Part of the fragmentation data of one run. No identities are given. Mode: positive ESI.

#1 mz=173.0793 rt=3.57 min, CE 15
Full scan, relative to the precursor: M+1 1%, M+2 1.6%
112.954|3401 113.963|4799 116.929|3564 120.956|7797 128.159|5400 156.961|5600 160.088|9999 161.986|3999

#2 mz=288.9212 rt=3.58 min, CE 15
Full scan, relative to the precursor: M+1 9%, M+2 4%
113.870|3044 128.872|6088 129.905|3767 155.878|2754 157.895|2754 171.859|8407 172.863|4057 173.119|3767 185.906|7099 185.938|3479 189.868|3623 193.986|3623 200.152|9999 200.837|3623 211.858|3913 212.868|7968 228.890|8983 229.878|7099 230.907|4638 232.831|8236 236.863|7533 243.897|3188 247.883|3318 252.897|2754 269.756|4926 271.907|4638 273.888|3479 283.984|3188

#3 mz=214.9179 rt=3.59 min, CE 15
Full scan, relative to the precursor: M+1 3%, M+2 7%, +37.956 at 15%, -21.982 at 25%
116.110|3872 122.031|9999 127.917|4033 129.042|4816 130.068|2580 136.934|3225 142.064|2419 158.098|3708 167.065|2419 170.030|5483 172.109|3386 172.867|4838 173.052|2258 200.936|4355

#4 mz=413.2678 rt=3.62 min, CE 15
140.958|8197 146.926|4262 171.007|9999 176.990|5410 204.836|8031 210.103|4753 234.765|3442 242.859|4753 245.179|4262 250.823|4262 258.847|3769 259.889|5576 264.813|9345 265.811|5903 267.841|3635 267.848|6996 278.756|4262 285.822|4753 293.828|6723 307.846|5244 323.801|3769 329.803|3769 332.796|6391 334.816|4099 334.863|4589 334.873|4917 347.819|9672 379.786|3606

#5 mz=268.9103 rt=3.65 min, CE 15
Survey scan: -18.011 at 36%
123.044|4506 123.050|3601 134.996|3000 135.872|2142 140.956|3999 148.906|3427 151.912|4714 155.896|2142 156.891|2428 166.058|3286 167.902|3142 171.862|5288 173.902|3999 174.899|4284 176.189|3857 178.924|3571 190.161|3427 206.905|2285 209.871|3857 210.877|5839 210.884|6513 212.952|3999 216.943|3713 230.755|3427 231.974|4570 233.858|5712 237.243|9999 256.985|5288

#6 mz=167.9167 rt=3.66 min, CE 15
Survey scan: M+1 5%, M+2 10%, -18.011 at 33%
112.951|5000 130.965|5527 132.903|5790 157.067|9999

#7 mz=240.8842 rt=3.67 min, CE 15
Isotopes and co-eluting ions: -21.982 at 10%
132.906|5351 137.975|7909 140.874|5126 149.903|5898 149.908|4101 154.091|4870 156.891|9999 158.899|5898 169.080|5898 169.879|5898 171.926|6923 180.945|3845 195.079|5385 198.933|6923 214.837|4614

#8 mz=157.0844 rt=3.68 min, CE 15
100.933|8388 115.053|8710 137.820|8710 137.874|9999 143.072|5805

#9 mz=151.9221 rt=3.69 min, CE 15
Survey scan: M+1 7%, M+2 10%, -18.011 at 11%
115.027|9999 131.402|5771

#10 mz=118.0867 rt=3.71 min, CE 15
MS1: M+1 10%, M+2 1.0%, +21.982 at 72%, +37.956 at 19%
118.084|9999

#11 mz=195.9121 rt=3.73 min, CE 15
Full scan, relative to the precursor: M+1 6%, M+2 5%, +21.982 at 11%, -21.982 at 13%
120.953|3835 131.039|1954 132.907|1278 138.964|9999 139.867|1203 151.917|2549 156.900|1053 156.977|2481 158.902|1730 178.125|1053 180.076|2030

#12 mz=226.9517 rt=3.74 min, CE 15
132.901|4746 132.906|3210 132.926|951 133.905|2551 136.904|605 137.083|1772 147.909|908 148.908|821 149.908|9999 150.908|507 150.914|3547 151.049|692 156.889|727 162.933|1297 167.919|5839 169.913|908 178.905|1427 190.933|1081 204.825|692 208.948|1081 215.089|1340

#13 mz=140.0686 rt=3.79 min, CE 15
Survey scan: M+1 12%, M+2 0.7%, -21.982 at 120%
115.057|9999 127.995|8822

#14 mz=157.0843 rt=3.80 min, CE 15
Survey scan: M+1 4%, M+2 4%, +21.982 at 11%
113.965|7914 146.083|9999

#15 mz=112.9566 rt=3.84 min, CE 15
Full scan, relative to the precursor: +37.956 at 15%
106.439|9999

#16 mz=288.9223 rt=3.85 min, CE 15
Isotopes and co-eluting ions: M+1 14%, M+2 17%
111.026|3913 116.931|2754 118.978|4492 128.874|9999 134.894|3913 134.918|2898 144.868|2754 145.876|3767 148.049|2898 156.889|4492 164.070|4057 171.862|4782 173.870|3044 185.914|3623 189.886|3044 190.924|3044 197.011|3913 197.856|3623 204.882|5073 209.901|3188 210.871|5654 224.889|3913 226.899|4348 228.889|3188 231.864|3332 232.827|3044 234.059|3479 261.191|4204

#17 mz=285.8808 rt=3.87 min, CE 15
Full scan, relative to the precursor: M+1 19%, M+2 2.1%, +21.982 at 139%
117.937|858 118.920|934 138.024|1588 161.824|1017 171.854|901 172.866|901 174.865|1116 175.980|1159 184.042|2661 184.121|1760 192.871|1236 194.867|1846 205.017|1545 209.873|9999 210.867|1760 210.876|2231 210.885|2876 211.858|901 212.869|1503 227.885|4421 229.865|1896 229.875|1366 238.892|1288 250.905|1639 252.067|1073 255.927|1459 261.949|987 281.191|901

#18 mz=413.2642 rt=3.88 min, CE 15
172.123|2568 206.975|5136 209.020|2477 211.855|2844 221.835|6699 229.842|2751 248.964|2293 249.834|9999 250.813|2934 256.871|2568 265.814|5781 267.808|3579 267.838|2477 301.135|4863 309.799|2661 310.877|2751 325.843|2751 329.831|2751 336.822|3579 337.838|3762 354.809|2568 355.802|9081 356.763|2568 357.796|2661 373.819|2661 387.850|4128 402.708|2751 413.259|5688

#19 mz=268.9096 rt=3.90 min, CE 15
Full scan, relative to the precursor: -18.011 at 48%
109.969|3064 112.899|3708 135.005|3344 138.819|3872 140.961|3386 141.881|2903 150.129|2741 158.136|9999 160.883|3064 170.877|4033 171.855|6611 171.988|4355 179.118|9989 180.921|5483 183.006|2741 190.854|3064 192.888|5805 194.869|3547 204.114|4189 206.906|6288 209.877|3530 210.883|4821 211.884|3708 212.874|2903 226.930|2741 233.922|3708 252.951|7582 259.861|3064

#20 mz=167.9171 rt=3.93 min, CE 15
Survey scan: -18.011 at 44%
115.052|9999 121.031|7856 124.990|3947 130.934|6430 140.051|5239 152.081|4523

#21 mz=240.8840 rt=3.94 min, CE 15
101.037|9999 116.870|4838 121.085|5805 132.903|2419 135.902|5483 140.945|2419 141.962|3708 146.069|4318 148.930|2419 149.180|4516 149.906|5322 149.984|3708 150.114|3064 151.919|6450 153.884|3386 155.861|4194 156.872|3064 156.891|4355 174.937|2903 180.925|5644 184.890|7416 190.055|3547 190.869|2685 191.946|7582 192.873|7094 198.933|3708 200.012|2903 206.986|5805

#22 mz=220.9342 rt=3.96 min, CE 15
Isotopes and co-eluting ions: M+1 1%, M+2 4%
113.910|1765 132.081|1960 132.903|2287 132.964|1242 133.914|9999 134.908|915 136.919|3269 138.860|980 139.886|980 140.958|1177 147.914|1438 151.922|2157 162.130|1765 165.067|1042 165.070|1368 188.859|1111

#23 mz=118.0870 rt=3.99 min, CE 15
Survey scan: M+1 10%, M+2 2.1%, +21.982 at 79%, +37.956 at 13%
118.086|9999

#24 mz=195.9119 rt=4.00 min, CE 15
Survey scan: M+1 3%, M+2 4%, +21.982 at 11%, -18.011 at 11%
116.927|4577 118.916|4443 120.952|5849 122.948|4919 132.906|2539 137.974|3015 138.952|9999 140.051|4919 140.915|2539 142.867|3332 156.892|5371 167.916|5712 171.088|5873 180.897|3650

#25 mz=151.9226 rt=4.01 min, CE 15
152.059|9999

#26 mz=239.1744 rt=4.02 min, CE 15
132.906|4284 133.910|3877 135.911|7548 138.900|3469 149.093|3877 151.926|3469 155.860|7143 167.920|6528 172.858|6122 178.926|9999 179.070|4672 194.920|6528 198.136|6122

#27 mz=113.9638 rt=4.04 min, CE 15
107.958|7895 108.587|9999

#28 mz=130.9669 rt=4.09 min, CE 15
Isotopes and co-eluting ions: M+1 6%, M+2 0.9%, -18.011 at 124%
128.059|9999

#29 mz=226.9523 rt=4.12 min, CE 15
112.897|517 126.900|655 128.906|483 132.901|2452 132.906|5649 133.897|633 137.042|759 140.911|690 142.926|517 149.908|9999 150.912|3344 155.899|655 156.891|690 165.921|1276 166.935|552 166.957|1034 167.916|1310 168.925|1896 183.935|724 184.890|690 185.100|828 187.856|1034 190.933|1100 190.938|758 192.977|517 193.089|1034 198.907|552 208.942|610

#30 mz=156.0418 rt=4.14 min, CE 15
118.061|6078 118.919|9999 120.955|4960

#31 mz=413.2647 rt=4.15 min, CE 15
158.073|7084 188.991|5414 232.793|4792 249.840|8124 258.797|4375 261.781|5624 265.810|5000 267.844|5000 270.840|4582 272.857|8539 276.308|7499 281.807|4375 282.887|6235 283.038|6249 283.060|4582 301.139|6874 304.757|5209 305.789|5000 308.057|8334 311.799|7499 329.808|4792 339.833|4792 340.790|6039 341.976|9999 352.799|5834 372.817|6039 374.810|5000 377.851|7709

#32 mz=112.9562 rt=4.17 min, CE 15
111.350|9999

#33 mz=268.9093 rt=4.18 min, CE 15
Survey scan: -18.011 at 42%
111.903|4650 112.900|9511 120.873|4419 126.900|6279 128.892|4187 132.903|6513 142.928|8837 144.930|5346 144.975|4648 147.170|4419 151.898|8139 160.912|6513 165.887|4419 166.828|4882 180.925|8837 184.941|4882 192.867|5317 207.875|5580 208.948|5815 209.871|4187 210.875|4101 212.944|5346 214.209|9999 216.924|4419 224.907|7441 233.862|5580 233.903|4187 236.952|5815

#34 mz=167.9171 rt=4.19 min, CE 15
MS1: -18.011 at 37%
112.956|9999 119.035|7587 122.955|6894

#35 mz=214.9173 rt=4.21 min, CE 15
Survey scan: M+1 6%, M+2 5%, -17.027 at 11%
112.923|6152 132.896|4101 141.010|5385 145.076|3589 162.863|6664 173.036|9999 178.911|6410 188.840|5385

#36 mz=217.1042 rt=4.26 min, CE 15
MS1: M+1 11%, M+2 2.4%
111.892|3518 118.921|9999 120.952|3518 134.073|4628 134.944|3332 136.930|7406 137.052|6664 141.067|3147 148.114|4443 150.090|4074 156.147|2593 173.047|6113 191.798|7406 201.041|4260 202.096|3518 209.876|2593 217.104|4628

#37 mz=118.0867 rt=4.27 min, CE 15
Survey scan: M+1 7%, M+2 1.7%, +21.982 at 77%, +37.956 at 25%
117.057|4069 118.088|9999

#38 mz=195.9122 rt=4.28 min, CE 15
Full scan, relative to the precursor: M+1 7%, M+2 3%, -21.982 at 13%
109.882|1394 117.939|2390 121.954|1593 136.905|2290 138.963|9999 140.909|1394 154.902|2489 156.959|1494 158.960|2091 165.069|2191 177.027|1693

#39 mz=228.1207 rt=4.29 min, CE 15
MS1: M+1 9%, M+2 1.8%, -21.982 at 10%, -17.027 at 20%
100.920|1806 132.905|9999 134.891|1434 134.904|1727 135.901|1637 141.917|1363 141.931|1363 148.910|1637 149.906|3078 150.903|1723 150.914|6879 150.918|5331 151.913|1363 152.911|2727 164.929|2910 169.866|3364 169.916|1909 170.926|2390 171.187|3635 174.876|1545 185.012|1727 185.050|1817 185.885|2273 185.931|1363 192.926|1363 192.976|1545 192.986|6816 195.062|2910

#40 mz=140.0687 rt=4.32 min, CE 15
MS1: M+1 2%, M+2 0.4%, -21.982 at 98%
100.956|9999

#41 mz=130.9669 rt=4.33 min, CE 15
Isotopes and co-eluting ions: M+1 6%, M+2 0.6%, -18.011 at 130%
100.955|9999 116.033|7997

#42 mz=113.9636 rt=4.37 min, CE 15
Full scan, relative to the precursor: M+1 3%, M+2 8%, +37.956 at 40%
100.432|9999

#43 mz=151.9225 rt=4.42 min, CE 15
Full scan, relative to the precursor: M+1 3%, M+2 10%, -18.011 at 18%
110.034|2676 113.964|9999 116.932|5493

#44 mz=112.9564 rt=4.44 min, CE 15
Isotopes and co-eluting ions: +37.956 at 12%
106.221|9999

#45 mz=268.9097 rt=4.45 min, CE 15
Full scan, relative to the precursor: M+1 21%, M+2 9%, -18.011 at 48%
110.058|3830 121.908|3191 125.979|4040 128.871|5532 132.903|3191 133.903|3776 134.906|3191 136.876|4892 136.906|4043 149.904|7660 155.859|3830 156.889|4892 169.088|9999 171.860|3191 181.092|4255 184.860|4043 190.846|6806 192.867|3403 208.904|5532 210.876|5317 211.881|6381 212.866|3618 212.914|6381 213.018|3772 223.887|4255 233.862|5317 235.882|4043 251.846|3618

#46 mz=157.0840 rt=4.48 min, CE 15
107.960|9970 128.063|9999

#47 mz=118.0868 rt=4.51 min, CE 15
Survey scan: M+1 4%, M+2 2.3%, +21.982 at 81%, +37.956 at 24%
108.198|4130 118.087|9999

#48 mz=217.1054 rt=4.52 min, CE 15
109.041|3635 118.923|4091 120.956|9999 128.875|5000 132.974|5683 136.930|4318 141.014|4091 142.910|3181 153.925|3408 156.973|4318 158.921|5000 202.825|3181 209.844|7499

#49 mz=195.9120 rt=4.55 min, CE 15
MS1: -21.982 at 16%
113.961|2910 117.939|3669 120.950|1820 120.955|9999 132.903|8466 136.049|2629 136.895|5219 138.950|5082 138.966|2964 140.917|6772 140.957|4797 142.064|2541 154.987|6347 174.059|3527 176.895|3527 177.097|2258

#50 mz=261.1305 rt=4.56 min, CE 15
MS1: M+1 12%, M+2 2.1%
112.876|983 112.902|903 112.921|874 115.870|926 117.981|1147 124.956|1529 128.895|1848 129.901|1803 132.861|1420 132.905|1625 135.044|1468 141.923|2021 150.913|1420 151.925|2458 157.894|1510 175.077|1311 178.914|929 183.860|983 187.005|1202 196.876|1202 200.964|1474 204.835|1038 209.872|3387 209.939|1311 218.893|3167 233.089|929 246.886|1255 261.128|9999

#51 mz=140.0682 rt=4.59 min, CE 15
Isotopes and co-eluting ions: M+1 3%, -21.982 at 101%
100.958|3999 109.216|9999 115.052|4165 116.226|6645

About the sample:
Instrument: Waters SYNAPT G2-S
